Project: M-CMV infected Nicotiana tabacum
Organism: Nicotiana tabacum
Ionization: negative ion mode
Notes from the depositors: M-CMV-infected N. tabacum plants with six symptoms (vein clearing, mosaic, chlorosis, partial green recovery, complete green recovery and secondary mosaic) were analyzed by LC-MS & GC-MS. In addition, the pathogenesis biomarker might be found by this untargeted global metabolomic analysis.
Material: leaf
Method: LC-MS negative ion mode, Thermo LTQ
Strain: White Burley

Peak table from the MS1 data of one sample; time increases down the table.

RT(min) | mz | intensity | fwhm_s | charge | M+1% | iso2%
0.56 | 191.0 | 1.2e6 | 2 | 1 | 6 | 2
0.56 | 95.1 | 1.2e5 | 5 | - | - | -
0.56 | 382.7 | 3.7e4 | 2 | 1 | 13 | 3
0.57 | 173.0 | 9.3e4 | 2 | 1 | 7 | -
0.59 | 288.9 | 5.1e4 | 3 | 1 | 9 | -
0.59 | 274.1 | 1.1e4 | 3 | - | - | -
0.60 | 132.9 | 5.2e6 | 3 | 1 | 4 | -
0.60 | 194.8 | 4.2e5 | 3 | 1 | 4 | -
0.60 | 266.7 | 2.3e5 | 2 | 1 | 8 | -
0.60 | 115.1 | 1.0e5 | 2 | - | - | -
0.60 | 275.1 | 3.7e4 | 3 | 1 | 13 | -
0.60 | 259.1 | 3.6e4 | 3 | - | - | -
0.60 | 292.8 | 3.6e4 | 2 | - | - | -
0.60 | 357.0 | 3.2e4 | 2 | 1 | 9 | -
0.60 | 392.9 | 2.0e4 | 3 | - | - | -
0.60 | 328.7 | 1.8e4 | 2 | - | - | -
0.60 | 101.1 | 1.3e4 | 3 | - | - | -
0.60 | 552.6 | 8.5e3 | 2 | - | - | -
0.60 | 230.9 | 2.1e5 | 2 | 1 | 5 | -
0.60 | 117.1 | 1.1e5 | 2 | - | - | -
0.60 | 144.9 | 9.1e4 | 2 | - | - | -
0.60 | 103.0 | 7.0e4 | 2 | 1 | 6 | -
0.60 | 390.7 | 2.1e4 | 2 | - | - | -
0.60 | 454.7 | 1.5e4 | 2 | - | - | -
0.60 | 203.0 | 1.2e4 | 2 | - | - | -
0.60 | 206.9 | 8.8e3 | 3 | - | - | -
0.60 | 305.0 | 6.4e3 | 4 | - | - | -
0.61 | 266.2 | 2.5e4 | 3 | - | - | -
0.61 | 386.8 | 1.2e4 | 2 | - | - | -
0.62 | 146.1 | 2.8e5 | 2 | 1 | 11 | 2
0.62 | 333.2 | 2.4e4 | 2 | - | - | -
0.62 | 342.8 | 1.9e4 | 1 | - | - | -
0.62 | 307.0 | 1.3e4 | 2 | - | - | -
0.62 | 404.8 | 1.1e4 | 2 | - | - | -
0.62 | 241.1 | 1.0e4 | 2 | - | - | -
0.62 | 324.9 | 1.0e4 | 2 | - | - | -
0.62 | 346.1 | 8.5e3 | 2 | - | - | -
0.62 | 135.0 | 7.3e5 | 2 | 1 | 6 | 4
0.62 | 96.9 | 5.7e5 | 2 | 1 | 3 | -
0.62 | 98.9 | 1.7e5 | 2 | 1 | 2 | -
